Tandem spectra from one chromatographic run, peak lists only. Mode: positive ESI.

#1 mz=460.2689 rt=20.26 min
55.055 7
69.033 14
85.028 8
91.053 9
107.086 27
119.085 100
120.089 19
129.054 10
135.079 40
136.083 9

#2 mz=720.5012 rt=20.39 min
59.049 8
95.085 9
313.296 4
423.278 5
424.267 5
603.454 7
628.491 4
674.493 19
675.485 7
720.500 100

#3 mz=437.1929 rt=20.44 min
57.033 45
67.055 24
89.060 100
133.102 61
134.975 45
147.042 9
259.095 20
283.212 14
366.377 16
437.197 94

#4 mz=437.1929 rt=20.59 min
57.073 9
89.060 100
89.085 2
89.104 1
111.133 5
133.099 17
211.123 26
262.130 20
324.104 24
437.190 79

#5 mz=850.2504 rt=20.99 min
281.050 19
297.081 17
355.069 72
356.071 19
371.100 100
372.101 34
429.089 20
445.119 36
446.120 17
447.117 16

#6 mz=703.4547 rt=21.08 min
61.027 21
151.148 9
299.079 11
327.237 4
415.254 7
424.292 7
429.086 5
445.274 12
643.671 9
703.454 100

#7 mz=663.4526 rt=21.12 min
167.104 20
198.179 13
351.248 12
401.339 15
495.266 24
551.330 49
607.389 100
607.432 15
608.395 97
663.457 72

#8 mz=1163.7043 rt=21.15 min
101.074 5
239.167 5
358.064 14
416.071 3
730.634 18
864.198 4
900.896 10
910.782 5
1098.058 3
1163.700 100

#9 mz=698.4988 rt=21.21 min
73.028 46
111.116 22
119.083 100
120.087 49
184.143 17
330.219 44
501.454 22
653.521 20
681.471 74
682.479 34

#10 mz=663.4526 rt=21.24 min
57.070 29
195.095 27
245.224 22
371.043 22
383.137 40
439.201 88
440.203 41
495.266 100
496.270 29
551.326 27

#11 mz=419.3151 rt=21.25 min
57.070 83
58.043 4
71.086 93
72.088 8
85.064 3
85.101 30
86.105 4
127.147 5
149.023 100
150.026 8

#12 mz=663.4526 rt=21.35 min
91.055 17
237.145 15
383.139 31
495.269 57
543.380 18
551.331 39
552.330 44
607.389 100
608.397 85
663.457 74

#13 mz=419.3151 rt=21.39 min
57.033 3
57.070 68
58.072 4
71.085 46
72.090 7
85.100 14
149.023 100
150.027 14
175.110 4
377.303 3

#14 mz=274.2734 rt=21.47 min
57.071 100
58.078 15
71.086 80
84.088 16
149.020 47
160.073 9
215.121 29
230.136 38
256.260 20
274.272 72

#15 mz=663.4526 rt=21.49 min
57.071 35
73.029 38
99.079 35
398.235 21
496.260 32
551.322 42
553.339 26
607.390 100
608.393 55
663.461 59

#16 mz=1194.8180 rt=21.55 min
352.213 14
478.458 19
632.671 19
729.293 22
731.517 17
785.340 13
844.544 15
898.478 19
1094.995 11
1194.817 100

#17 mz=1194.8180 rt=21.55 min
182.196 100
225.049 50
243.134 70
260.171 53
292.202 66
563.225 74
619.293 81
729.289 77
767.346 58
899.827 49

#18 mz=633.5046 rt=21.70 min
89.059 16
97.099 10
121.103 3
305.320 1
553.499 6
559.615 6
568.031 12
588.452 3
618.621 14
633.508 100

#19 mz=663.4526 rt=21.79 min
57.070 58
89.059 30
495.264 42
541.369 29
551.325 100
552.329 83
601.556 28
607.389 81
608.388 79
663.447 66

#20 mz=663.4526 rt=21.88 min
57.070 29
327.076 11
439.201 37
440.200 17
495.264 100
496.270 41
497.270 9
551.328 24
552.328 17
645.185 11

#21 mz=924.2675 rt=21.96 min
223.064 15
355.068 47
356.070 14
371.100 100
372.101 32
373.099 17
429.088 34
430.087 16
445.119 41
446.121 20

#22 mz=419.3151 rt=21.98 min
57.070 58
58.075 3
71.086 29
85.102 16
86.103 4
149.023 100
150.027 28
186.049 5
262.075 8
376.263 2

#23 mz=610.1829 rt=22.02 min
73.046 12
221.083 32
222.084 11
281.051 25
282.054 8
355.070 100
356.071 45
357.068 24
400.982 8
610.182 11

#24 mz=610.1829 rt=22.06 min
73.047 20
221.084 40
222.083 10
266.998 10
281.050 27
355.069 100
356.070 37
357.068 22
415.034 9
610.182 13

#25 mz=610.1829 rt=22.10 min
73.046 13
147.063 25
221.083 26
222.081 11
266.997 10
281.051 16
355.069 100
356.071 44
372.099 11
610.180 16

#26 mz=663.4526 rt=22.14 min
57.071 20
90.977 9
327.074 19
383.138 38
439.198 44
440.208 30
495.266 100
496.266 35
551.320 15
552.326 18

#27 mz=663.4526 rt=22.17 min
57.070 39
251.041 16
260.211 23
495.265 63
551.332 22
552.335 15
607.387 100
608.392 83
609.399 23
663.447 66

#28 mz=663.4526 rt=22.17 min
57.070 26
83.083 8
131.067 8
139.073 9
383.142 21
439.204 85
440.202 33
441.209 8
495.266 100
496.265 32

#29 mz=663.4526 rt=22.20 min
57.070 17
327.077 17
384.144 12
439.203 42
440.208 27
495.266 100
496.273 18
551.325 11
553.336 8
629.429 10

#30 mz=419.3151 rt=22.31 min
57.070 70
71.086 100
85.100 54
148.996 5
149.023 98
150.025 9
151.030 7

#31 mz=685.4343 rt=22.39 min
685.435 100

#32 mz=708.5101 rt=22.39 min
551.324 11
552.334 6
553.339 5
607.389 33
608.394 22
609.392 6
663.453 100
664.456 51
665.456 13
708.510 17

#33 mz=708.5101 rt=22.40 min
57.070 18
383.141 11
439.203 25
440.205 12
495.265 100
496.267 49
497.270 11
551.326 59
552.331 48
607.390 17

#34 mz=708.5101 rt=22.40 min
57.070 50
83.086 11
148.117 11
327.079 45
383.140 91
384.140 27
439.203 100
440.205 37
495.266 67
496.269 27

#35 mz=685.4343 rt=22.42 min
212.206 1
685.435 100

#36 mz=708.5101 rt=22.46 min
423.341 10
480.361 6
495.265 12
551.325 26
607.394 24
608.391 17
620.853 8
663.451 100
664.456 33
665.457 24

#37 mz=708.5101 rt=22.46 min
81.055 27
383.139 26
384.148 25
439.210 47
495.269 100
496.269 51
551.331 83
552.334 51
553.330 25
608.396 30

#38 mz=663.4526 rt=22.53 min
57.070 33
383.140 21
384.142 8
439.202 46
440.206 19
495.265 100
496.268 43
497.272 10
551.329 17
552.331 8

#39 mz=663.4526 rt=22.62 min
57.070 18
327.078 9
383.139 21
384.141 5
439.202 48
440.205 14
495.266 100
496.269 39
497.272 8
551.326 14

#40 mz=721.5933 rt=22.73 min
60.064 7
165.163 2
194.209 3
353.133 3
413.304 2
586.440 1
664.444 3
675.534 3
706.472 2
721.593 100

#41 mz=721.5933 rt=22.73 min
59.060 7
61.060 3
85.100 10
139.111 3
273.227 1
455.318 6
495.266 7
595.768 4
721.593 100

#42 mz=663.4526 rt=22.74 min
57.070 23
327.076 10
383.139 24
384.143 10
439.202 68
440.207 30
495.265 100
496.269 44
551.324 7
552.329 12

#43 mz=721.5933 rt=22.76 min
74.095 1
113.131 2
153.160 1
397.278 1
398.283 1
433.363 3
500.420 1
653.479 1
656.562 1
721.593 100

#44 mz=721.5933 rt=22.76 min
85.100 8
95.084 3
108.055 9
157.121 7
177.110 2
397.274 2
677.409 1
707.564 1
715.961 2
721.593 100

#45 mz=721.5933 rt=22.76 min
59.059 31
67.054 67
81.068 100
148.118 54
279.211 16

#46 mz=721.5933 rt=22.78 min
59.061 9
288.248 1
350.341 1
397.272 3
407.300 2
444.373 1
494.458 1
592.936 3
687.591 2
721.593 100

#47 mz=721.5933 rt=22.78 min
125.097 3
169.100 6
321.205 1
415.219 3
622.412 3
675.507 1
678.591 1
704.654 2
721.594 100

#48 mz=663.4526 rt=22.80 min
57.070 11
327.076 6
383.139 20
439.202 53
440.206 15
495.265 100
496.269 40
497.272 7
551.328 10
552.329 11

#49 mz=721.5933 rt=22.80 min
59.062 6
89.058 4
391.293 1
397.272 1
411.667 1
420.358 1
664.477 1
676.501 1
705.641 1
721.595 100

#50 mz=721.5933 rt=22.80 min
83.085 2
97.063 2
111.115 4
161.130 2
267.086 2
312.287 2
325.312 2
438.342 1
676.517 2
721.593 100

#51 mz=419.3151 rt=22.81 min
56.057 6
57.071 54
71.086 94
72.088 12
85.100 70
86.103 6
149.023 100
150.026 8
376.258 10
403.318 4

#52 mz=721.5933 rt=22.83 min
60.056 5
87.045 2
339.226 1
397.271 1
399.270 2
517.763 1
668.634 1
679.043 2
719.126 1
721.595 100

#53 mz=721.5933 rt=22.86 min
59.061 12
93.069 4
95.083 7
205.014 4
205.201 2
378.407 3
397.270 2
629.489 6
675.482 1
721.595 100

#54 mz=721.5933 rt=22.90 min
97.076 5
121.102 3
440.338 1
514.195 1
721.594 100

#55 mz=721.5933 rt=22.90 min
55.055 6
85.102 2
198.134 11
238.964 9
397.272 11
444.379 1
483.250 2
496.435 5
718.064 3
721.593 100

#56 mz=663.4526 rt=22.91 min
57.070 33
327.077 14
383.140 35
439.202 69
440.205 22
495.265 100
496.270 51
497.271 13
551.328 16
552.333 9

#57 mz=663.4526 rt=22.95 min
57.070 20
383.140 21
384.139 7
439.203 64
440.204 8
495.264 100
496.268 60
497.269 5
551.326 14
552.331 10

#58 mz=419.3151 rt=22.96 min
57.070 64
71.086 100
72.088 4
73.028 3
85.100 36
148.839 4
149.024 79
150.024 4
282.128 5
330.276 4

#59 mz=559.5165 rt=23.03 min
172.104 1
559.516 100

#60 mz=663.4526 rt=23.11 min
57.069 16
327.077 34
383.138 18
439.202 69
440.207 19
495.266 100
496.270 52
497.273 11
551.327 14
552.332 9

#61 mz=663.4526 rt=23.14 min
55.056 11
57.071 43
97.100 10
327.074 14
383.138 22
439.203 65
440.203 16
495.264 100
496.269 31
551.324 11

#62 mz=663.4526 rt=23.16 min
57.070 15
215.124 8
327.246 7
383.138 23
439.203 75
440.207 8
495.265 100
496.266 34
551.340 10
553.333 12

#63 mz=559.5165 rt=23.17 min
83.086 43
91.014 28
94.062 2
109.065 25
149.042 33
175.113 11
217.192 12
432.326 26
559.513 100

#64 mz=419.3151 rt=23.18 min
57.070 62
60.045 6
71.085 62
72.089 8
85.102 17
121.027 6
149.023 100
150.025 25
262.092 10
311.048 8

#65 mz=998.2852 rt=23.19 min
281.051 19
355.067 28
371.100 100
372.100 42
429.088 39
430.093 18
431.087 19
445.118 45
446.120 16
503.106 35

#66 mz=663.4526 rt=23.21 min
57.070 32
69.070 5
251.048 8
383.139 9
439.202 71
440.207 20
495.264 100
496.267 61
497.270 21
551.328 19

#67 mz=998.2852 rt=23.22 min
221.085 16
281.049 16
355.072 40
371.101 100
372.102 38
373.099 15
429.088 59
430.087 16
445.119 64
446.121 23

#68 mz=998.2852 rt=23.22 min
73.047 100
147.064 18
149.045 9
223.061 8
266.999 62
267.999 16
281.050 39
283.047 14
341.017 50
355.068 28

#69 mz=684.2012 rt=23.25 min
221.082 19
295.099 17
341.020 23
355.070 58
356.072 13
357.066 16
429.087 100
430.089 46
431.084 37
684.199 39

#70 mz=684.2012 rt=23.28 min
73.047 100
147.065 34
207.032 40
221.085 36
266.998 23
281.051 26
341.016 60
342.018 27
343.014 11
355.070 12

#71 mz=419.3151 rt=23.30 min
57.070 65
71.085 100
72.088 11
85.100 63
86.103 5
149.023 94
150.025 10
167.032 10
262.082 7
283.150 4

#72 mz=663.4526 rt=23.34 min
57.070 55
73.046 14
107.086 12
383.138 25
384.309 11
439.201 52
440.207 21
495.265 100
496.265 35
552.325 22

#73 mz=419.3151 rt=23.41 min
57.071 41
59.049 5
71.086 81
85.100 27
86.105 6
149.022 100
150.027 13
262.081 4
264.073 6
310.046 5

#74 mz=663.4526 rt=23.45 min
57.070 13
60.046 9
383.143 29
439.203 41
440.205 34
495.266 100
496.268 21
551.324 10
552.329 14
553.386 13

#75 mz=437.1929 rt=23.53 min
51.905 4
157.059 45
211.103 9
303.120 22
338.269 100
437.188 52

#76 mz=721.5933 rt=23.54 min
113.061 8
398.275 1
420.427 3
676.664 3
706.695 5
707.751 5
721.595 100

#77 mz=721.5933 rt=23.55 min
141.100 5
212.209 6
562.380 3
659.473 8
703.568 11
721.596 100

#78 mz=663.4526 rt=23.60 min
111.118 18
207.112 31
440.204 13
496.262 8
551.328 75
552.328 30
565.385 15
607.391 100
608.391 43
663.458 80

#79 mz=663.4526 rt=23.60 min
57.071 17
166.090 7
300.307 6
327.076 9
383.141 6
439.201 32
440.204 16
495.265 100
496.267 18
551.330 10

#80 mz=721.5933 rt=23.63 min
440.329 6
663.700 3
721.592 100

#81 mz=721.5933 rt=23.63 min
74.046 11
81.070 5
115.110 4
283.261 3
315.156 5
315.187 2
436.343 2
438.204 2
704.543 2
721.591 100

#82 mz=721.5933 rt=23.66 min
247.156 2
303.265 2
569.356 3
638.387 3
677.803 2
705.481 3
721.591 100

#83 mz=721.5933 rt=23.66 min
71.047 2
98.104 10
123.091 8
661.500 3
721.594 100

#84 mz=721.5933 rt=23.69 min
69.045 13
81.069 5
294.273 3
426.155 1
440.950 1
480.103 1
529.315 3
677.460 6
683.620 2
721.595 100

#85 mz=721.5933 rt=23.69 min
101.059 26
298.970 12
311.293 4
333.339 27
333.389 1
607.513 12
679.274 2
721.597 100

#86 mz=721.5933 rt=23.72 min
59.060 9
89.058 7
221.140 3
290.252 7
382.328 6
429.086 2
437.193 5
600.355 8
705.455 7
721.594 100

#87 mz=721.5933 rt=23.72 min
59.061 65
107.086 81
117.069 100

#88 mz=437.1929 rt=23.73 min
57.070 93
67.054 38
100.112 16
208.180 42
290.140 26
290.173 5
437.189 100

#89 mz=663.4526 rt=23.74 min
64.979 10
73.029 12
97.101 11
128.104 15
240.233 9
383.137 14
439.202 68
495.266 100
496.268 41
551.326 14

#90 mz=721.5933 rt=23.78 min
57.069 9
59.049 8
347.293 5
528.373 8
580.529 4
661.536 4
663.459 5
721.590 100

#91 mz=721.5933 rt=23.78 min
109.102 36
331.170 5
397.271 24
632.452 7
721.590 100

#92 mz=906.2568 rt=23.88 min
73.047 22
74.049 24
147.064 37
221.085 37
223.082 27
355.068 81
429.086 100
430.086 40
431.078 24
906.254 43

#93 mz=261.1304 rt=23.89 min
57.070 100
83.047 100
109.084 60
121.102 18
150.099 88
161.077 33
176.145 25
187.144 7
203.080 65
261.130 72

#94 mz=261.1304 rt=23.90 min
53.038 5
92.062 100
109.074 38
119.059 27
151.052 16

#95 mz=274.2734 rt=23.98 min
57.070 12
87.043 33
88.074 25
98.096 45
105.067 23
134.095 12
149.024 16
238.123 18
248.172 13
274.276 100

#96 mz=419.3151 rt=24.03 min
57.070 52
71.086 87
72.088 3
83.085 2
85.101 61
86.105 6
149.022 100
167.033 12
246.134 4
379.189 3

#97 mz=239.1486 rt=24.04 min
129.065 56
158.072 100
158.140 2
171.078 39
194.775 6

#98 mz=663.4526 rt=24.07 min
57.069 25
89.059 9
336.742 13
383.141 10
439.201 27
441.203 5
495.265 100
496.266 40
551.326 6
552.330 8

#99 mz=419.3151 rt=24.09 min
57.070 100
65.038 65
71.086 67
93.033 74
94.034 27
121.028 36
149.022 97
149.096 24
219.117 13
306.098 12

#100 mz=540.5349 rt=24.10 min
88.077 100
109.102 75
126.125 57
284.271 35
311.291 19
372.226 22
469.440 38

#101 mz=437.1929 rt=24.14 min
57.070 45
89.058 5
186.063 28
326.293 5
336.142 24
393.328 23
437.188 100

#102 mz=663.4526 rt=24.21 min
57.070 25
150.098 15
327.078 14
383.137 25
439.202 56
440.206 47
495.177 16
495.265 100
496.271 37
551.322 20

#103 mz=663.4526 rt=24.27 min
91.021 15
147.114 13
263.141 12
327.081 12
383.138 34
439.202 86
495.264 100
496.270 34
497.277 10
551.339 14

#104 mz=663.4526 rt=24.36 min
57.070 34
87.043 13
327.078 22
383.137 17
439.201 20
440.201 16
495.266 100
496.268 35
551.323 11
552.327 13

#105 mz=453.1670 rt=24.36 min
227.205 13
228.230 26
413.813 11
438.415 10
453.166 100

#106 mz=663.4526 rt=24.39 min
139.077 27
495.262 46
551.325 50
552.327 14
607.393 100
608.397 27
609.400 24
610.392 15
647.428 17
663.448 69

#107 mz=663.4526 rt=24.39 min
73.027 31
383.139 24
439.202 86
440.205 41
441.205 36
495.265 100
496.268 60
497.273 19
551.334 27
552.325 17

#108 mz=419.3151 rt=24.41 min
57.070 46
71.086 100
72.088 10
73.092 4
85.102 41
95.086 5
149.023 79
149.083 1
150.027 6
355.041 2

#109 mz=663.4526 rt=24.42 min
85.100 27
205.107 22
439.208 23
495.265 33
496.265 36
551.326 69
552.332 18
607.390 96
608.388 39
663.449 100

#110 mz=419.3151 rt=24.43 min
57.070 83
58.074 8
71.085 100
72.088 5
85.101 74
86.103 8
149.023 87
149.117 1
221.062 1
310.044 3

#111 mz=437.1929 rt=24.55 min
70.065 55
117.881 31
160.112 100
272.121 40

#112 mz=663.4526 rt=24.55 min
57.070 19
327.074 15
383.140 12
439.203 51
440.203 17
495.265 100
496.266 62
497.270 23
551.324 7
552.331 19

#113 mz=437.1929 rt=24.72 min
150.136 22
163.111 52
219.002 35
255.228 5
262.080 26
269.164 7
324.264 5
328.012 40
405.259 51
437.196 100

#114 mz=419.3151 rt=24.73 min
57.070 38
71.086 34
72.088 4
73.027 5
120.042 4
121.028 7
149.023 100
150.022 2
151.027 3
262.081 10

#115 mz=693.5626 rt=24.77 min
101.070 19
264.271 6
351.127 7
394.330 25
453.184 3
560.299 6
688.502 3
693.563 100

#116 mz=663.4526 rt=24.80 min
57.069 25
288.152 8
325.307 8
331.254 10
383.143 16
439.202 35
495.263 100
496.269 42
497.262 11
552.327 9

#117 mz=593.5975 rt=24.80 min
96.085 42
139.071 41
209.053 56
256.227 17
309.325 100
310.309 78
310.327 75
311.313 29
327.336 78
575.576 21

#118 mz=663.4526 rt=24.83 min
57.070 34
248.245 16
327.076 19
383.136 18
439.202 56
440.202 40
495.264 100
496.266 51
551.332 17
552.331 13

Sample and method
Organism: Tolypocladium inflatum
Acquired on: 6545 Q-TOF LC/MS
Study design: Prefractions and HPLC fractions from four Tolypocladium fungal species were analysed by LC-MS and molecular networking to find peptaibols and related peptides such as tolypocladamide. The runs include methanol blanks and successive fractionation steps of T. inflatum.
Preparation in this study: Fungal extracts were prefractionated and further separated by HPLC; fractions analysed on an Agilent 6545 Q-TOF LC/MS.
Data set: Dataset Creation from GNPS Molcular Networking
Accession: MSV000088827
